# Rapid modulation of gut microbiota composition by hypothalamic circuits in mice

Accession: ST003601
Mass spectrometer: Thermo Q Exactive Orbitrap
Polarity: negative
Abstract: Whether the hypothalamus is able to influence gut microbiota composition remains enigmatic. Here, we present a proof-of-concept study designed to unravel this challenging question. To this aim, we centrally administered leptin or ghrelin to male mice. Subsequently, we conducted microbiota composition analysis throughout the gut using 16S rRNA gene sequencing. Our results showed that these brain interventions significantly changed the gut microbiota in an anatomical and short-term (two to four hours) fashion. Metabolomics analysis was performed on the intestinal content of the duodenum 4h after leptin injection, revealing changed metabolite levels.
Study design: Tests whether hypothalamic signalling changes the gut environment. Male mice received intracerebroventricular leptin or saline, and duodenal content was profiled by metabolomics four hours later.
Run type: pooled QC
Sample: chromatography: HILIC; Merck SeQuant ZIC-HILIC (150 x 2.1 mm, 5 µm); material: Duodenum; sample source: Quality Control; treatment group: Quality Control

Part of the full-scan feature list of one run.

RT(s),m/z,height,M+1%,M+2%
1529,157.0128,3.1e5,-,-
1529,197.8528,1.3e5,-,-
1529,163.8739,1.1e5,-,-
1529,199.8504,5.9e4,-,-
1529,201.1251,4.0e4,-,-
1529,295.2278,4.0e4,-,-
1532,191.9472,4.9e4,-,-
1532,165.0314,2.4e4,-,-
1535,186.8984,4.3e5,-,-
1535,91.0277,3.2e5,-,-
1535,143.8661,2.4e5,-,-
1535,197.8904,2.1e5,-,-
1535,188.8955,1.4e5,-,-
1535,102.0205,6.5e4,-,-
1535,137.0368,4.0e4,-,-
1535,138.8612,3.8e4,-,-
1538,122.8955,3.1e5,-,-
1538,90.9829,1.3e5,-,-
1538,187.8705,9.9e4,-,-
1538,195.9066,6.8e4,-,-
1538,145.8632,5.1e4,-,-
1538,132.9555,3.3e4,-,-
1538,325.2385,3.2e4,-,-
1538,143.0362,2.8e4,-,-
1542,212.8853,4.3e5,-,-
1542,170.8342,2.1e5,-,-
1542,83.0256,1.9e5,-,-
1542,182.9974,1.5e5,-,-
1542,193.0360,5.9e4,-,-
1542,136.8958,3.6e4,-,-
1542,182.9220,3.1e4,-,-
1545,132.8691,6.2e5,-,-
1545,68.9958,4.7e5,-,-
1545,168.8372,1.3e5,-,-
1545,239.9039,1.1e5,-,-
1545,146.9840,1.0e5,-,-
1545,423.2752,7.3e4,-,-
1545,217.8780,6.9e4,-,-
1545,304.2362,5.7e4,-,-
1548,91.0004,5.2e5,-,-
1548,90.9943,1.1e5,-,-
1548,170.8850,9.1e4,-,-
1548,137.9193,3.6e4,-,-
1551,154.9972,4.1e4,-,-
1551,400.2793,4.1e4,-,-
1555,61.9864,7.3e4,-,-
1555,189.8706,6.3e4,-,-
1555,129.0319,4.6e4,-,-
1555,136.0357,4.1e4,-,-
1555,143.0724,4.1e4,-,-
1555,117.9300,3.4e4,-,-
1555,181.0376,3.3e4,-,-
1555,145.0882,2.6e4,-,-
1558,90.9815,3.5e5,-,-
1558,173.0576,3.8e4,-,-
1558,186.8930,3.7e4,-,-
1558,113.0257,3.3e4,-,-
1561,161.8768,6.8e5,-,-
1561,214.8915,7.2e4,-,-
1561,130.9935,4.8e4,-,-
1561,312.9289,3.7e4,-,-
1561,171.9872,3.4e4,-,-
1561,224.0416,3.1e4,-,-
1561,244.8965,3.1e4,-,-
1564,68.9958,5.5e5,-,-
1564,90.9806,2.9e5,-,-
1564,168.8880,2.5e5,-,-
1564,224.9091,1.5e5,-,-
1564,172.8311,1.1e5,-,-
1564,124.8923,1.0e5,-,-
1564,132.0314,7.5e4,-,-
1564,182.9225,3.3e4,-,-
1564,61.9751,2.0e4,-,-
1568,185.8665,8.2e5,-,-
1568,115.0162,4.6e4,-,-
1568,214.9540,4.6e4,-,-
1571,209.9495,1.3e5,-,-
1571,183.0003,7.5e4,-,-
1571,184.9029,4.7e4,-,-
1574,94.0121,6.0e4,-,-
1574,154.9293,4.8e4,-,-
1574,61.9899,4.7e4,-,-
1574,192.0342,3.8e4,-,-
1574,286.9506,3.6e4,-,-
1574,267.8474,3.4e4,-,-
1574,282.9406,3.2e4,-,-
1577,68.9958,5.1e5,-,-
1577,229.0059,1.3e5,-,-
1577,240.9023,1.1e5,-,-
1577,146.9741,9.0e4,-,-
1577,103.0048,5.2e4,-,-
1577,266.9246,4.2e4,-,-
1577,346.0557,3.8e4,-,-
1580,90.9815,3.4e5,-,-
1580,182.9982,1.7e5,-,-
1580,187.8710,9.5e4,-,-
1580,193.0363,5.7e4,-,-
1580,88.0045,5.2e4,-,-
1580,126.9062,4.3e4,-,-
1580,219.0150,3.7e4,-,-
